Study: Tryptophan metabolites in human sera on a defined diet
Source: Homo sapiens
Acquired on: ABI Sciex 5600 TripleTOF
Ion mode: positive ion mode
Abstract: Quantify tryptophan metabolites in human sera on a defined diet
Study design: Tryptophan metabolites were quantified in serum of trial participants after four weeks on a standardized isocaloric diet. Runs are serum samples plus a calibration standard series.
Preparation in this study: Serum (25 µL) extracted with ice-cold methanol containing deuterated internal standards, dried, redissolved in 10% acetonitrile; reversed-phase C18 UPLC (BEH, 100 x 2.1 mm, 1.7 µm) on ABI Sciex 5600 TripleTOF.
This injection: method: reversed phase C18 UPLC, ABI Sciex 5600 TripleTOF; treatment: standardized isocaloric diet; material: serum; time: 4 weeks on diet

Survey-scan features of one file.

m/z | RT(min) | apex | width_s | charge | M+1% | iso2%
113.044 | 11.65 | 8.4e1 | 18 | - | - | -
175.167 | 11.69 | 8.7e2 | 9 | - | - | -
118.133 | 11.69 | 1.3e2 | 37 | - | - | -
268.220 | 11.73 | 1.1e3 | 16 | - | - | -
257.205 | 11.73 | 9.4e2 | 14 | - | - | -
383.253 | 11.73 | 8.9e2 | 28 | 1 | 26 | -
212.192 | 11.73 | 8.4e2 | 14 | - | - | -
153.142 | 11.73 | 3.8e2 | 16 | - | - | -
207.160 | 11.73 | 2.5e2 | 34 | - | - | -
135.130 | 11.73 | 1.9e2 | 23 | - | - | -
378.294 | 11.73 | 1.7e2 | 23 | - | - | -
81.076 | 11.73 | 1.2e2 | 55 | - | - | -
270.239 | 11.81 | 1.1e3 | 9 | - | - | -
421.360 | 11.81 | 8.4e2 | 9 | - | - | -
369.234 | 11.81 | 7.4e2 | 11 | - | - | -
343.255 | 11.81 | 6.9e2 | 18 | - | - | -
172.152 | 11.81 | 4.2e2 | 12 | - | - | -
155.122 | 11.81 | 3.3e2 | 14 | - | - | -
300.182 | 11.81 | 2.5e2 | 163 | - | - | -
199.119 | 11.81 | 1.2e2 | 25 | - | - | -
171.097 | 11.81 | 1.2e2 | 32 | - | - | -
252.225 | 11.85 | 1.0e3 | 14 | - | - | -
223.195 | 11.85 | 7.4e2 | 11 | - | - | -
195.091 | 11.85 | 7.4e2 | 9 | - | - | -
381.362 | 11.85 | 6.7e2 | 23 | - | - | -
235.196 | 11.85 | 6.0e2 | 9 | - | - | -
224.096 | 11.85 | 4.7e2 | 7 | - | - | -
117.970 | 11.85 | 3.4e2 | 37 | - | - | -
371.148 | 11.85 | 3.3e2 | 39 | - | - | -
187.081 | 11.85 | 3.2e2 | 11 | - | - | -
295.225 | 11.85 | 2.9e2 | 37 | - | - | -
335.224 | 11.85 | 2.9e2 | 21 | - | - | -
205.182 | 11.85 | 2.6e2 | 21 | - | - | -
111.090 | 11.85 | 2.5e2 | 16 | - | - | -
193.105 | 11.85 | 2.5e2 | 14 | - | - | -
220.206 | 11.85 | 2.4e2 | 21 | - | - | -
187.167 | 11.85 | 2.3e2 | 9 | - | - | -
115.086 | 11.85 | 2.0e2 | 18 | - | - | -
267.191 | 11.85 | 2.0e2 | 7 | - | - | -
100.084 | 11.85 | 1.3e2 | 51 | - | - | -
137.110 | 11.85 | 1.2e2 | 64 | - | - | -
163.130 | 11.85 | 1.2e2 | 23 | - | - | -
221.141 | 11.85 | 1.1e2 | 18 | - | - | -
333.207 | 11.88 | 1.1e3 | 16 | - | - | -
253.210 | 11.88 | 6.7e2 | 28 | - | - | -
139.125 | 11.88 | 6.4e2 | 14 | - | - | -
241.102 | 11.88 | 6.4e2 | 11 | - | - | -
334.214 | 11.88 | 4.9e2 | 16 | - | - | -
53.016 | 11.88 | 4.1e2 | 46 | - | - | -
61.043 | 11.88 | 3.0e2 | 53 | - | - | -
383.344 | 11.88 | 2.5e2 | 51 | - | - | -
283.130 | 11.88 | 2.3e2 | 14 | - | - | -
422.323 | 11.88 | 2.0e2 | 23 | - | - | -
265.210 | 11.88 | 1.3e2 | 28 | - | - | -
111.127 | 11.92 | 1.2e2 | 18 | - | - | -
123.128 | 11.92 | 1.2e2 | 23 | - | - | -
242.240 | 11.96 | 1.2e3 | 11 | - | - | -
423.252 | 11.96 | 8.8e2 | 11 | - | - | -
365.241 | 11.96 | 5.1e2 | 18 | - | - | -
241.281 | 11.96 | 2.7e2 | 23 | - | - | -
97.963 | 11.96 | 2.6e2 | 14 | - | - | -
123.068 | 11.96 | 1.5e2 | 18 | - | - | -
337.296 | 12.00 | 1.2e3 | 14 | - | - | -
262.209 | 12.00 | 1.1e3 | 11 | - | - | -
98.969 | 12.00 | 1.0e3 | 9 | - | - | -
236.192 | 12.00 | 9.4e2 | 18 | - | - | -
217.130 | 12.00 | 7.2e2 | 18 | - | - | -
299.177 | 12.00 | 7.1e2 | 11 | - | - | -
342.825 | 12.00 | 6.7e2 | 16 | 2 | 43 | -
240.224 | 12.00 | 6.5e2 | 11 | - | - | -
195.159 | 12.00 | 6.0e2 | 11 | - | - | -
335.167 | 12.00 | 5.8e2 | 41 | - | - | -
80.055 | 12.00 | 5.7e2 | 60 | - | - | -
459.320 | 12.00 | 5.5e2 | 16 | - | - | -
108.090 | 12.00 | 5.5e2 | 11 | - | - | -
239.118 | 12.00 | 4.9e2 | 11 | - | - | -
124.098 | 12.00 | 4.9e2 | 18 | - | - | -
330.305 | 12.00 | 4.5e2 | 32 | - | - | -
450.328 | 12.00 | 4.4e2 | 14 | - | - | -
381.239 | 12.00 | 4.2e2 | 14 | - | - | -
205.109 | 12.00 | 4.1e2 | 28 | - | - | -
370.306 | 12.00 | 3.8e2 | 14 | - | - | -
379.260 | 12.00 | 3.3e2 | 16 | - | - | -
321.207 | 12.00 | 3.2e2 | 23 | - | - | -
150.143 | 12.00 | 3.1e2 | 9 | - | - | -
301.112 | 12.00 | 3.0e2 | 32 | - | - | -
368.286 | 12.00 | 2.6e2 | 18 | - | - | -
145.969 | 12.00 | 2.6e2 | 7 | - | - | -
123.092 | 12.00 | 2.5e2 | 11 | - | - | -
323.185 | 12.00 | 2.5e2 | 23 | - | - | -
301.182 | 12.00 | 2.4e2 | 32 | - | - | -
95.094 | 12.00 | 2.3e2 | 11 | - | - | -
278.242 | 12.00 | 2.3e2 | 23 | - | - | -
269.169 | 12.00 | 2.3e2 | 16 | - | - | -
136.125 | 12.00 | 2.2e2 | 14 | - | - | -
149.146 | 12.00 | 2.2e2 | 14 | - | - | -
330.243 | 12.00 | 2.2e2 | 23 | - | - | -
170.136 | 12.00 | 2.0e2 | 57 | - | - | -
242.312 | 12.00 | 1.7e2 | 37 | - | - | -
85.947 | 12.00 | 1.4e2 | 80 | - | - | -
338.237 | 12.04 | 1.3e3 | 18 | - | - | -
335.278 | 12.04 | 6.7e2 | 23 | - | - | -
278.281 | 12.04 | 4.6e2 | 32 | - | - | -
305.196 | 12.04 | 4.2e2 | 85 | - | - | -
397.273 | 12.04 | 3.2e2 | 16 | - | - | -
281.207 | 12.04 | 3.1e2 | 32 | - | - | -
349.235 | 12.04 | 2.9e2 | 25 | - | - | -
233.142 | 12.04 | 1.1e2 | 18 | - | - | -
190.955 | 12.08 | 8.8e1 | 14 | - | - | -
227.189 | 12.11 | 4.8e2 | 18 | - | - | -
441.305 | 12.11 | 4.3e2 | 18 | - | - | -
270.311 | 12.11 | 1.2e2 | 18 | - | - | -
315.218 | 12.11 | 1.1e2 | 21 | - | - | -
303.241 | 12.19 | 1.3e3 | 14 | 1 | 20 | -
281.256 | 12.19 | 1.3e3 | 14 | - | - | -
237.212 | 12.19 | 1.2e3 | 14 | - | - | -
425.308 | 12.19 | 1.2e3 | 14 | - | - | -
359.285 | 12.19 | 1.0e3 | 18 | 1 | 25 | -
309.168 | 12.19 | 9.8e2 | 9 | - | - | -
394.346 | 12.19 | 8.3e2 | 14 | - | - | -
195.122 | 12.19 | 2.3e2 | 25 | - | - | -
293.208 | 12.19 | 1.9e2 | 28 | - | - | -
97.974 | 12.19 | 8.6e1 | 18 | - | - | -
177.074 | 12.23 | 4.7e2 | 9 | - | - | -
251.193 | 12.23 | 2.4e2 | 57 | - | - | -
327.254 | 12.23 | 1.2e2 | 14 | - | - | -
257.205 | 12.27 | 1.3e3 | 32 | - | - | -
387.374 | 12.27 | 5.9e2 | 16 | - | - | -
332.261 | 12.27 | 4.2e2 | 76 | - | - | -
398.361 | 12.27 | 4.0e2 | 14 | - | - | -
442.394 | 12.27 | 3.3e2 | 14 | - | - | -
295.186 | 12.27 | 2.0e2 | 34 | - | - | -
447.351 | 12.34 | 1.0e3 | 16 | 1 | 28 | -
435.375 | 12.34 | 6.9e2 | 12 | - | - | -
323.224 | 12.34 | 5.9e2 | 21 | - | - | -
425.364 | 12.34 | 5.0e2 | 23 | - | - | -
491.383 | 12.34 | 4.2e2 | 18 | - | - | -
375.282 | 12.34 | 3.6e2 | 41 | - | - | -
385.358 | 12.34 | 1.9e2 | 18 | - | - | -
213.133 | 12.34 | 1.5e2 | 18 | - | - | -
312.292 | 12.42 | 1.3e3 | 12 | - | - | -
235.196 | 12.42 | 1.1e3 | 14 | - | - | -
253.170 | 12.42 | 8.2e2 | 14 | - | - | -
125.108 | 12.42 | 7.8e2 | 9 | - | - | -
213.172 | 12.42 | 4.5e2 | 18 | - | - | -
484.361 | 12.42 | 3.7e2 | 18 | - | - | -
153.106 | 12.42 | 2.6e2 | 12 | - | - | -
179.126 | 12.42 | 2.2e2 | 21 | - | - | -
91.061 | 12.42 | 1.7e2 | 18 | - | - | -
187.079 | 12.42 | 1.0e2 | 21 | - | - | -
85.001 | 12.42 | 9.5e1 | 18 | - | - | -
412.338 | 12.46 | 7.6e2 | 11 | - | - | -
237.176 | 12.46 | 7.4e2 | 11 | - | - | -
282.314 | 12.46 | 6.4e2 | 14 | - | - | -
351.221 | 12.46 | 3.2e2 | 14 | - | - | -
367.266 | 12.46 | 3.0e2 | 18 | - | - | -
181.142 | 12.46 | 1.9e2 | 14 | - | - | -
70.996 | 12.46 | 1.9e2 | 18 | - | - | -
165.145 | 12.46 | 1.8e2 | 18 | - | - | -
199.191 | 12.46 | 1.3e2 | 41 | - | - | -
117.970 | 12.46 | 1.2e2 | 9 | - | - | -
225.211 | 12.50 | 8.0e2 | 11 | - | - | -
207.198 | 12.50 | 7.2e2 | 9 | - | - | -
349.238 | 12.50 | 3.6e2 | 28 | - | - | -
373.267 | 12.50 | 3.2e2 | 14 | - | - | -
383.345 | 12.50 | 2.9e2 | 28 | - | - | -
414.323 | 12.50 | 2.8e2 | 23 | - | - | -
393.274 | 12.50 | 2.1e2 | 18 | - | - | -
135.130 | 12.50 | 1.9e2 | 25 | - | - | -
343.255 | 12.50 | 1.7e2 | 23 | - | - | -
147.131 | 12.50 | 1.3e2 | 18 | - | - | -
199.118 | 12.50 | 1.3e2 | 11 | - | - | -
497.339 | 12.54 | 9.5e2 | 18 | - | - | -
219.200 | 12.54 | 7.8e2 | 16 | - | - | -
437.270 | 12.54 | 6.7e2 | 11 | - | - | -
464.345 | 12.54 | 6.1e2 | 16 | - | - | -
327.304 | 12.54 | 5.1e2 | 14 | - | - | -
455.321 | 12.54 | 4.7e2 | 21 | - | - | -
201.186 | 12.54 | 4.2e2 | 14 | - | - | -
492.381 | 12.54 | 4.1e2 | 16 | - | - | -
313.183 | 12.54 | 3.8e2 | 113 | - | - | -
439.323 | 12.54 | 3.8e2 | 16 | - | - | -
261.168 | 12.54 | 3.6e2 | 14 | - | - | -
267.228 | 12.54 | 3.3e2 | 14 | - | - | -
395.253 | 12.54 | 2.9e2 | 11 | - | - | -
372.230 | 12.54 | 2.3e2 | 41 | - | - | -
377.788 | 12.54 | 2.2e2 | 14 | - | - | -
153.142 | 12.54 | 1.9e2 | 23 | - | - | -
355.154 | 12.54 | 1.8e2 | 28 | - | - | -
270.313 | 12.54 | 1.8e2 | 39 | - | - | -
395.287 | 12.54 | 1.8e2 | 30 | - | - | -
367.220 | 12.54 | 1.5e2 | 16 | - | - | -
123.128 | 12.54 | 1.5e2 | 11 | - | - | -
123.093 | 12.54 | 1.1e2 | 18 | - | - | -
316.323 | 12.57 | 1.3e3 | 34 | - | - | -
435.373 | 12.57 | 8.4e2 | 11 | - | - | -
281.207 | 12.57 | 7.6e2 | 11 | - | - | -
396.357 | 12.57 | 6.5e2 | 11 | - | - | -
483.358 | 12.57 | 5.7e2 | 11 | - | - | -
419.258 | 12.57 | 2.4e2 | 18 | - | - | -
